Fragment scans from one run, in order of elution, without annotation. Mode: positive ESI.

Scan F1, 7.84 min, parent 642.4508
311.2935=100; 642.4425=89; 312.2967=16; 633.9276=11; 133.0859=5; 634.4307=4; 313.2995=3; 634.9354=3; 636.4052=2

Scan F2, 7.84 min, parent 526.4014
526.3951=100; 517.8815=59; 518.3820=45; 518.8832=20; 520.3569=20; 520.8594=11; 133.0853=9; 523.3576=8; 311.2924=6; 392.7460=5; 177.1106=5; 524.4501=4; 524.3603=3; 509.3670=3; 519.3811=3; 521.3622=3; 305.1553=3; 383.3463=3

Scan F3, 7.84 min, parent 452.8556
173.1524=100; 115.1112=58; 231.1949=51; 214.1558=51; 452.8489=47; 289.2341=35; 175.1297=31; 269.7164=30; 270.2208=27; 117.0908=26; 243.1729=24; 347.2795=23; 233.1714=23; 185.1326=20; 301.2162=16; 174.1563=14; 272.1932=14; 429.2841=13

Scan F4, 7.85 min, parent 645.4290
311.2937=100; 642.4421=78; 642.9448=52; 645.4227=47; 312.2968=29; 643.4461=23; 634.4285=7; 633.9283=7; 133.0835=4; 111.0420=3; 99.0442=3; 636.4083=3; 634.9296=3; 635.4500=3; 523.2763=2; 635.9448=2; 634.4854=2; 313.2985=2

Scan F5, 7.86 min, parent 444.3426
175.1317=100; 173.1530=90; 117.0901=89; 233.1745=79; 291.2163=58; 115.1106=43; 349.2570=26; 407.3006=16; 292.2190=15; 174.1549=13; 231.1922=12; 361.3298=11; 234.1762=10; 251.1855=10; 367.2667=9; 115.0755=9; 425.3072=8; 116.1128=7

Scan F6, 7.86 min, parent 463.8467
455.3268=100; 173.1527=61; 463.8404=58; 383.3125=48; 455.8290=43; 214.1541=41; 453.3518=32; 243.1753=29; 115.1102=27; 231.1949=27; 452.8480=24; 384.3161=15; 272.1969=15; 456.3291=14; 185.1317=11; 453.8538=11; 301.2166=11; 117.0899=10

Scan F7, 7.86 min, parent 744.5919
744.5837=100; 727.5557=11; 173.1516=8; 728.5583=7; 177.1105=3; 231.1942=3; 233.1736=3; 115.1113=3; 298.7409=2; 357.3382=2; 174.1550=2; 133.0861=2; 175.1323=2; 269.7195=2; 117.0914=1; 405.3194=1; 503.3036=1; 214.1551=1

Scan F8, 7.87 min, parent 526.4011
526.3954=100; 517.8806=43; 520.8596=27; 518.3844=24; 311.2953=18; 524.4411=18; 518.8824=15; 339.2867=14; 227.1233=14; 395.2173=10; 133.0849=10; 312.2925=9; 507.4329=9; 393.7404=7; 475.3149=7; 392.7469=7; 523.8125=7; 309.1921=7

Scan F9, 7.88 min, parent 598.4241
311.2937=100; 598.4175=94; 312.2968=19; 590.4055=15; 589.9030=13; 592.3799=5; 590.9062=4; 133.0842=4; 592.8807=3; 313.3016=2; 309.2766=2

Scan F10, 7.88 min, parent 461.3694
455.3269=100; 173.1527=53; 452.8500=53; 453.3521=34; 455.8311=29; 214.1553=28; 243.1747=28; 115.1104=28; 461.3640=20; 231.1946=20; 383.3121=17; 272.1962=14; 185.1325=13; 289.2367=12; 301.2183=11; 269.7182=9; 117.0905=8; 174.1571=8

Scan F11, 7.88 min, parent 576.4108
311.2942=100; 576.4030=71; 312.2977=21; 568.3900=16; 567.8909=15; 570.3649=7; 568.8929=5; 133.0844=4; 570.8725=4; 313.2992=3; 569.4008=3; 177.1110=2; 391.1903=2; 111.0430=2

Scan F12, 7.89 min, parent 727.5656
727.5577=100; 133.0841=46; 177.1113=37; 357.3320=26; 313.3076=26; 265.1610=21; 309.1892=21; 221.1363=17; 314.3160=16; 503.3056=14; 504.3066=13; 358.3381=12; 397.2411=12; 327.1971=12; 175.0920=11; 311.2091=11; 178.1130=10; 353.2181=10

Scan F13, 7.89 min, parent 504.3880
496.3730=100; 495.8681=87; 496.8753=54; 498.3439=39; 133.0862=34; 373.2091=34; 311.2924=33; 427.3370=33; 498.8423=30; 187.1243=21; 393.2159=21; 283.2588=20; 502.8342=20; 362.7253=20; 203.1142=18; 430.2856=18; 281.2500=16; 111.0404=15

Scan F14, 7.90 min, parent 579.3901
311.2943=100; 579.3823=52; 576.9051=39; 576.4031=33; 312.2964=23; 577.4069=16; 567.8889=16; 568.3906=13; 568.8930=7; 570.3681=7; 313.3012=5; 570.8678=5; 133.0844=4; 375.1968=3; 435.2182=2; 177.1105=2; 523.2780=2; 117.0894=2

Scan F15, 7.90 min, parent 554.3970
311.2941=100; 554.3897=62; 545.8777=34; 312.2977=29; 548.3539=17; 546.3810=16; 548.8572=10; 133.0854=6; 546.8766=5; 549.3563=4; 313.2968=3; 547.3785=3; 177.1109=2; 309.2831=2; 155.0679=2; 144.0769=2; 99.0439=2

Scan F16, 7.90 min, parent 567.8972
311.2931=100; 567.8890=36; 312.2962=23; 565.3462=7; 565.8254=7; 559.3676=6; 564.8589=5; 556.3415=4; 566.3319=3; 559.8783=3; 557.3414=3; 133.0866=3; 315.6853=3; 314.3067=3; 565.9438=2; 313.2985=2; 318.6828=2; 263.1482=2

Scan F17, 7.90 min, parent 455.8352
173.1534=100; 115.1112=53; 214.1545=42; 243.1740=32; 231.1948=28; 175.1324=21; 117.0906=18; 289.2348=18; 272.1952=16; 361.3308=16; 185.1327=15; 233.1715=15; 174.1558=14; 453.8555=11; 452.8416=11; 291.2153=10; 232.1966=10; 453.3525=9

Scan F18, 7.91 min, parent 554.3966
311.2937=100; 554.3902=75; 545.8763=26; 312.2965=23; 546.3787=20; 548.3531=14; 548.8531=8; 546.8799=8; 133.0855=5; 313.2998=4; 549.3517=2; 547.3846=2; 155.0711=2

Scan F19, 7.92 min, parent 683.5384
683.5300=100; 177.1108=43; 133.0867=39; 313.3062=35; 459.2837=19; 357.3323=17; 221.1384=16; 309.1896=15; 283.2607=13; 353.2168=12; 358.3347=10; 680.4544=10; 265.1635=9; 117.0883=8; 639.5015=8; 267.1768=8; 269.2832=7; 416.2587=7

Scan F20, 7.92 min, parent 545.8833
311.2933=100; 545.8765=31; 312.2961=22; 543.3863=5; 544.3107=4; 133.0849=3; 359.7091=3; 542.8436=3; 543.8104=3; 313.2963=3; 537.3651=3; 449.3829=2; 448.8082=2; 466.4065=2; 509.3837=2; 95.0842=2; 539.8869=2; 284.1783=2

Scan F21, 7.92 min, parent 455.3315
173.1523=100; 231.1937=59; 452.8469=51; 214.1533=49; 115.1107=43; 233.1737=43; 243.1749=37; 455.3292=35; 117.0902=27; 175.1316=25; 174.1541=24; 347.2799=24; 289.2354=23; 298.7367=23; 185.1317=22; 272.1941=21; 116.1142=19; 291.2144=18

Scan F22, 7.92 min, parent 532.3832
311.2940=100; 532.3774=55; 523.8636=33; 312.2975=26; 526.3416=19; 524.3640=19; 526.8405=14; 133.0854=8; 524.8630=8; 313.3007=5; 527.3460=3; 155.0693=3; 525.3683=2; 111.0452=2; 99.0456=2; 177.1106=2

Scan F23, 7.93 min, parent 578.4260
311.2931=100; 578.4188=90; 312.2964=23; 569.9051=16; 570.4069=13; 133.0847=7; 572.3839=6; 313.2996=3; 570.9064=3; 572.8815=3; 177.1114=2; 571.4025=2

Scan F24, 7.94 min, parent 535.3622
311.2935=100; 535.3551=34; 532.8774=25; 312.2974=21; 524.3625=15; 532.3750=15; 526.3408=14; 523.8630=13; 526.8402=12; 533.3782=8; 527.3410=7; 524.8655=7; 313.3011=6; 133.0859=4; 109.0987=2; 261.1293=2

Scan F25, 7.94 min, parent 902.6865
902.6767=100; 231.1941=78; 173.1524=65; 289.2351=45; 887.6679=31; 347.2802=24; 888.6812=20; 115.1115=18; 233.1734=17; 175.1318=17; 348.2828=16; 117.0908=14; 159.1357=14; 405.3175=11; 232.1993=11; 407.2987=10; 291.2150=9; 290.2396=8

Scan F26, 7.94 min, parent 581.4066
311.2929=100; 578.9182=55; 581.3988=49; 578.4174=48; 312.2965=30; 579.4196=24; 570.4062=13; 569.9048=9; 572.3808=8; 570.9028=8; 133.0839=6; 313.3003=6; 572.8838=5; 177.1100=3; 377.2156=3; 573.3900=3; 109.1027=3; 333.1801=3

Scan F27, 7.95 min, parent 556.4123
311.2937=100; 556.4056=66; 312.2973=24; 547.8910=23; 548.3924=14; 550.3682=7; 548.8961=5; 133.0837=4; 313.2986=3; 550.8721=2; 177.1099=2

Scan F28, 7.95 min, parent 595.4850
133.0850=100; 177.1099=70; 371.2264=67; 313.3085=58; 357.3341=43; 265.1643=31; 221.1374=29; 311.2939=24; 117.0899=21; 314.3101=17; 269.2842=16; 309.1874=13; 131.0699=12; 161.1169=12; 225.2554=12; 134.0871=11; 551.4475=11; 358.3366=11

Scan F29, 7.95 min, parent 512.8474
311.2928=100; 512.8405=63; 510.3595=30; 504.3284=27; 312.2970=26; 502.3501=19; 510.8631=18; 504.8288=18; 501.8496=17; 502.8510=8; 133.0847=8; 505.3342=5; 505.8333=4; 503.3554=3; 267.2652=3; 326.1533=3; 99.0440=3; 506.3206=3

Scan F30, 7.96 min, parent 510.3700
311.2928=100; 501.8496=42; 427.3384=40; 504.3260=28; 502.3477=27; 504.8289=27; 312.2976=20; 428.3417=15; 133.0828=11; 502.8545=9; 505.3332=7; 508.3491=7; 267.2649=6; 507.2929=5; 297.2811=4; 347.1608=4; 313.3052=4; 429.3468=4

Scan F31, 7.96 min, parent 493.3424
311.2929=100; 312.2975=22; 490.8262=12; 482.3094=11; 491.3349=8; 482.8169=7; 313.2989=6; 133.0854=6; 490.2904=6; 177.1088=5; 491.8278=4; 314.3036=4; 267.2644=3; 131.0682=3; 117.0904=3; 483.3148=3; 99.0435=3; 349.1813=2

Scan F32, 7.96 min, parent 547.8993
311.2932=100; 312.2968=18; 545.8660=8; 133.0845=5; 313.3010=4; 177.1097=4; 466.4097=4; 545.3651=3; 546.3745=3; 544.8543=2; 327.1974=2; 309.1843=2; 536.3434=2

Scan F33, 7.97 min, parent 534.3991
311.2939=100; 534.3926=51; 525.8781=26; 312.2959=20; 526.3797=14; 528.3553=8; 528.8572=5; 133.0852=5; 526.8793=5; 313.2990=3

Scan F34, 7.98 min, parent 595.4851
595.4775=100; 551.4514=98; 371.2235=67; 133.0836=66; 177.1101=66; 313.3102=58; 311.2971=57; 327.2041=53; 265.1643=52; 221.1346=43; 357.3331=28; 314.3110=26; 225.2535=24; 552.4616=24; 155.0709=22; 358.3351=22; 161.1142=21; 283.2675=21

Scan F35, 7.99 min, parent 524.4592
507.4252=100; 524.4520=30; 508.4280=25; 283.1743=15; 311.2934=10; 133.0850=9; 177.1114=8; 313.3088=6; 509.4317=5; 357.3339=4; 221.1364=2

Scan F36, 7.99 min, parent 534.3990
311.2934=100; 534.3918=54; 531.4127=24; 312.2971=23; 525.8781=23; 526.3802=17; 528.3562=14; 528.8544=7; 532.4127=6; 526.8772=5; 133.0854=4; 157.1216=3; 313.2986=3; 529.3583=3; 421.2368=2; 531.8927=2

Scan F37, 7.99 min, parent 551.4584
133.0851=100; 327.2009=86; 507.4228=60; 177.1102=43; 313.3081=37; 283.1737=30; 311.2932=30; 221.1371=27; 357.3318=25; 265.1605=19; 508.4284=18; 328.1991=15; 239.1462=13; 117.0899=12; 269.2844=12; 419.3755=11; 545.8704=11; 135.1022=10

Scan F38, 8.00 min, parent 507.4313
311.2932=100; 283.1734=60; 133.0847=59; 427.3379=47; 177.1113=37; 312.2961=36; 313.3059=24; 428.3418=18; 314.3138=13; 284.1767=13; 357.3352=13; 463.3973=12; 195.1207=10; 225.2568=9; 221.1348=9; 239.1450=7; 269.2793=7; 169.1932=6

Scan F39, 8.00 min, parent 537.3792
311.2927=100; 537.3717=38; 534.8950=32; 312.2974=26; 525.8793=24; 534.3939=23; 528.3539=22; 531.8957=18; 532.4003=16; 535.3959=16; 526.3809=16; 526.8834=8; 313.2979=7; 528.8574=7; 133.0840=5; 461.2780=5; 206.1373=4; 407.3039=4

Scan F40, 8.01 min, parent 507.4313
133.0853=100; 311.2934=100; 507.4243=87; 283.1742=54; 427.3387=52; 177.1111=43; 312.2953=34; 313.3065=29; 463.3956=22; 357.3329=14; 221.1365=14; 428.3417=14; 239.1478=14; 225.2551=11; 141.1631=11; 269.2805=10; 117.0913=10; 134.0884=10

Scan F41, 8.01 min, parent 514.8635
311.2930=100; 514.8571=41; 312.2967=36; 512.3775=21; 506.3408=20; 503.8653=15; 512.8801=12; 504.3686=11; 506.8455=10; 507.3441=5; 504.8697=4; 313.2996=3; 495.3528=2; 177.1113=2; 377.2207=2; 508.3472=2

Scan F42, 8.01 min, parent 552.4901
507.4265=100; 311.2943=26; 508.4301=24; 177.1096=24; 283.1737=23; 357.3335=20; 471.3675=18; 239.1460=17; 509.4183=15; 327.1974=14; 313.3116=13; 517.3372=13; 133.0866=12; 473.3631=11; 331.3041=11; 523.8079=10; 283.2554=10; 349.3110=10

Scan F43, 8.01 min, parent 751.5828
751.5728=100; 173.1532=16; 748.5066=16; 749.5068=10; 117.0907=7; 747.5006=6; 115.1114=6; 231.1947=4; 175.1320=4; 233.1741=3; 743.5601=3; 743.0586=2; 744.0703=2; 115.0751=2; 745.5287=2; 371.2395=2; 118.0958=2; 485.3475=2

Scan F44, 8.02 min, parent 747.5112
173.1532=100; 747.5013=100; 269.7166=46; 231.1952=45; 233.1735=32; 115.1115=29; 214.1547=26; 272.1948=26; 743.0578=20; 743.5568=18; 289.2353=18; 243.1740=18; 298.7403=17; 175.1328=17; 117.0905=16; 270.2215=16; 405.3209=15; 347.2752=14

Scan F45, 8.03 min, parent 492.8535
311.2937=100; 492.8484=65; 484.3368=40; 484.8404=32; 312.2954=30; 481.8625=28; 482.3652=20; 490.3701=16; 173.1513=13; 490.8737=12; 117.0881=12; 482.8629=11; 115.1105=10; 214.1554=9; 233.1790=9; 243.1756=9; 485.3436=9; 272.1946=7

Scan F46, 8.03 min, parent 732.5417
117.0896=100; 173.1531=97; 233.1721=90; 175.1315=81; 291.2137=38; 115.1107=36; 729.5770=25; 231.1947=23; 234.1826=20; 349.2632=20; 728.5806=20; 118.0934=19; 115.0717=18; 407.2979=15; 174.1525=14; 203.1663=13; 176.1380=12; 731.0181=12

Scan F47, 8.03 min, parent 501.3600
501.3533=100; 405.3563=31; 311.2942=29; 312.2916=12; 406.3566=12; 173.1523=11; 195.1232=8; 289.2478=7; 453.2326=7; 191.0169=7; 191.8642=7; 167.0358=6; 217.1769=6; 297.2039=6; 422.3732=6; 492.7973=6; 155.1006=6; 213.0422=6

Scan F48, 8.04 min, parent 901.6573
311.2928=100; 901.6454=29; 312.2972=22; 443.3708=5; 133.0853=5; 177.1104=5; 313.2971=4; 265.1608=4; 221.1372=3; 309.1885=2; 399.3434=2

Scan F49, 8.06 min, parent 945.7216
173.1529=100; 231.1948=54; 115.1104=33; 289.2356=22; 347.2769=13; 232.1971=12; 117.0893=11; 174.1556=10; 175.1318=9; 233.1731=9; 945.7108=9; 405.3171=7; 573.3049=6; 290.2403=6; 116.1143=5; 159.1384=5; 249.2024=5; 311.2946=4

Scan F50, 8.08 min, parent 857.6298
311.2932=100; 312.2964=24; 857.6188=21; 443.3707=9; 133.0848=8; 177.1109=7; 397.2431=4; 265.1672=4; 854.5607=4; 313.2991=4; 853.5781=3; 227.1996=3; 309.1914=3; 115.1126=3; 399.3475=3; 355.3157=2; 221.1349=2; 444.3726=2

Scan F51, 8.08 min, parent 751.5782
751.5745=100; 173.1528=11; 115.1113=10; 117.0893=7; 233.1734=5; 231.1935=5; 743.0601=4; 743.5623=4; 174.1536=3; 116.1128=2; 175.1325=2; 744.0552=2; 289.2339=2; 347.2736=2; 349.2610=2; 115.0749=2; 371.2426=2; 487.3257=2

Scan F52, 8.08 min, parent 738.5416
173.1527=100; 231.1946=56; 311.2947=54; 233.1725=52; 117.0899=46; 269.7164=42; 175.1307=36; 115.1112=29; 721.4995=29; 289.2376=27; 738.5329=24; 232.1964=15; 405.3194=15; 234.1809=15; 241.1958=15; 463.3595=13; 174.1539=13; 270.2182=11

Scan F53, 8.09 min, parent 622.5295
622.5214=100; 177.1095=17; 577.4656=16; 133.0812=13; 578.4822=13; 567.3042=12; 383.3460=10; 137.1096=10; 533.4559=10; 585.4437=10; 579.4843=9; 134.0897=9; 195.1248=9; 207.1235=9; 233.1684=8; 283.1689=8; 239.1505=8; 380.7360=8

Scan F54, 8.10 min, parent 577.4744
533.4447=100; 327.1988=66; 339.3287=54; 133.0840=52; 111.1167=48; 221.1393=44; 295.2946=38; 312.2953=38; 383.3557=38; 575.3077=35; 534.4393=33; 311.2918=32; 265.1672=31; 283.1823=31; 567.9033=31; 493.4025=29; 189.1066=27; 177.1068=26

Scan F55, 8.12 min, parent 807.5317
807.5215=100; 311.2965=12; 312.2993=5; 805.4634=4; 493.3408=3; 617.3335=3; 747.5271=3; 278.2140=3; 297.7117=2; 305.1918=2; 404.2762=2; 527.2901=2; 175.1333=2; 340.1346=2; 792.4722=2; 222.1540=2; 653.3299=2; 665.6908=2

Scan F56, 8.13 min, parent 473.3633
173.1525=100; 175.1332=79; 233.1733=75; 115.1107=61; 117.0901=60; 291.2151=48; 349.2571=25; 425.3137=15; 407.2970=15; 115.0734=14; 231.1943=13; 176.1347=12; 174.1568=11; 234.1761=11; 292.2221=9; 367.2662=9; 204.1545=6; 465.3416=6

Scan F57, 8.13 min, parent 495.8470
495.8411=100; 492.8629=97; 493.3633=81; 484.3499=78; 484.8509=55; 214.1549=38; 173.1523=30; 243.1743=30; 493.8642=28; 485.3512=26; 115.1109=21; 272.1970=21; 185.1329=19; 272.6973=18; 301.2159=16; 289.2346=11; 231.1941=10; 301.7176=9

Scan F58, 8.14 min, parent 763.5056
763.4969=100; 311.2955=7; 173.1511=5; 231.1912=4; 312.2944=3; 760.4637=3; 115.1098=3; 759.5679=2; 760.9810=2; 686.5448=2; 299.2404=2; 423.3444=2; 481.2589=2; 117.0873=2; 159.1454=2; 186.1412=2; 283.2542=2; 509.4653=2

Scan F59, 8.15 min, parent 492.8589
492.8624=100; 173.1526=68; 484.3484=65; 481.8699=55; 484.8517=41; 115.1110=33; 482.3729=28; 243.1731=26; 490.4459=20; 490.8867=18; 231.1945=18; 272.1956=16; 482.8749=16; 214.1535=16; 490.3841=15; 289.2374=12; 117.0903=11; 301.2181=11

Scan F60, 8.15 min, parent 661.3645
661.3559=100; 659.4695=23; 541.4067=19; 542.4100=7; 239.0872=7; 543.4103=5; 581.3947=5; 142.9351=4; 265.0977=4; 243.1193=4; 283.1116=3; 657.5262=3; 195.0628=3; 221.0768=3; 582.4814=3; 309.1292=3; 581.4578=2; 182.1376=2

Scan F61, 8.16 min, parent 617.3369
617.3326=100; 537.4351=37; 327.1969=22; 497.3822=19; 572.4152=19; 615.4177=17; 311.2891=17; 175.1334=17; 538.4399=16; 563.9120=15; 309.1922=13; 513.3754=11; 498.3796=10; 566.3697=9; 169.0256=9; 291.1924=9; 483.2760=9; 142.9314=8

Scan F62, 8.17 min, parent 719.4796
719.4697=100; 311.2943=19; 717.5235=15; 221.1368=13; 716.9531=11; 716.4444=10; 661.3550=10; 715.5334=8; 717.9571=7; 716.4775=7; 283.2620=7; 717.4605=7; 365.1387=6; 307.2654=6; 717.3361=6; 686.9561=5; 237.1042=5; 298.7451=5

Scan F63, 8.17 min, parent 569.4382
560.9159=100; 561.4186=61; 561.9196=39; 563.3915=35; 157.1217=31; 293.2034=21; 175.1349=18; 563.8919=18; 493.4058=14; 528.3937=14; 233.1749=14; 564.3954=13; 348.7632=11; 290.7197=11; 562.4193=11; 319.7442=11; 567.4032=11; 215.1620=9

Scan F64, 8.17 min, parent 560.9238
559.4154=100; 560.9170=56; 157.1234=45; 235.1605=28; 233.1752=23; 273.2016=23; 319.7421=19; 215.1616=18; 337.1090=18; 389.2858=14; 348.7648=13; 511.8386=13; 290.7230=12; 291.2172=12; 175.1298=11; 250.1930=11; 557.4076=11; 311.2990=10

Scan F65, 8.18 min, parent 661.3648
659.4700=100; 661.3549=51; 541.4073=8; 133.0840=4; 650.9673=4; 651.4662=3; 221.1347=3; 265.0993=2; 581.4617=2; 542.4086=2

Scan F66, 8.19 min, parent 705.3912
705.3827=100; 703.4985=29; 585.4323=28; 586.4370=11; 694.9915=4; 283.1117=3; 604.4502=3; 601.4175=3; 133.0859=3; 239.0866=3; 265.1021=3; 365.1326=3; 695.5035=3; 237.0722=3; 142.9363=3; 606.4391=3; 177.1080=2; 697.4683=2

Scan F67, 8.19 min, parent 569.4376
569.4314=100; 560.9186=39; 561.4203=24; 157.1230=18; 563.3972=14; 561.9193=13; 311.2981=9; 235.1579=9; 567.4014=9; 530.8642=8; 117.0905=7; 273.2048=7; 551.4576=6; 291.2256=6; 567.8903=6; 528.3902=5; 158.1250=5; 429.2737=5

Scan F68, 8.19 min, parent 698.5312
311.2936=100; 603.4405=53; 698.5389=43; 312.2956=26; 681.5075=23; 604.4465=17; 117.0898=7; 682.5132=6; 620.4185=6; 696.5172=5; 233.1709=4; 683.5317=3; 355.7840=3; 695.4427=3; 697.0054=3; 619.4078=3; 694.9377=3; 186.1271=3

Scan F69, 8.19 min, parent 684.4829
681.4943=100; 681.9958=76; 603.4440=75; 684.4737=40; 682.4972=37; 604.4484=26; 133.0844=24; 559.4187=13; 605.4465=12; 311.2934=9; 673.9745=7; 177.1090=6; 673.4812=6; 221.1366=4; 117.0897=4; 377.2142=4; 560.4228=4; 672.9749=4

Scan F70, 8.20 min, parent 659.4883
659.4796=100; 133.0855=8; 650.9693=5; 581.4624=4; 656.5211=4; 312.2990=4; 655.5225=4; 651.4686=3; 313.3000=3; 177.1110=2; 657.5201=2; 311.2942=2; 144.0757=2; 541.4059=1; 653.4481=1; 582.4578=1; 89.0576=1; 651.9697=1

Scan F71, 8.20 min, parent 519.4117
510.8925=100; 519.4063=90; 511.3946=63; 513.3686=30; 173.1516=27; 511.8977=21; 513.8692=18; 117.0910=16; 243.1751=15; 115.1099=15; 298.7415=13; 214.1524=12; 231.1987=12; 299.2390=10; 512.3976=10; 212.1802=7; 424.3302=7; 174.1528=7

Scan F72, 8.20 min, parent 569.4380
560.9190=100; 561.4208=94; 311.2931=86; 567.4652=45; 312.2971=40; 157.1207=39; 566.4636=31; 261.7080=28; 563.3905=28; 117.0884=23; 233.1714=19; 561.9171=19; 273.2082=18; 528.3965=17; 567.3990=17; 215.1626=17; 291.2240=14; 262.2018=14

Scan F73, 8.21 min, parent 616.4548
537.4377=100; 331.1716=84; 131.1071=72; 613.4888=72; 312.2975=71; 314.3022=62; 189.1482=57; 221.1466=57; 538.4438=56; 311.2918=51; 539.4804=46; 606.9409=46; 613.3569=44; 290.1514=43; 313.3018=43; 505.2640=41; 572.4121=41; 581.3043=41

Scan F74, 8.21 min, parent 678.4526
598.4867=100; 599.4886=39; 603.4446=32; 365.1329=18; 672.9694=18; 600.4951=15; 581.4581=12; 311.2914=10; 582.4613=8; 673.4749=7; 299.2916=6; 675.4344=6; 337.0988=6; 371.2323=5; 133.0861=5; 665.5163=4; 610.1213=4; 673.9902=4

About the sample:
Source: Homo sapiens
Mass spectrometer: maXis
Study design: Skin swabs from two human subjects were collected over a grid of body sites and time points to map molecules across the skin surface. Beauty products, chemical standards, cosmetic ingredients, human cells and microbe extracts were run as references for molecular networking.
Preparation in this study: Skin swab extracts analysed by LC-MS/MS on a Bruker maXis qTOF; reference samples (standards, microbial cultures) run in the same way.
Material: skin swab
Study: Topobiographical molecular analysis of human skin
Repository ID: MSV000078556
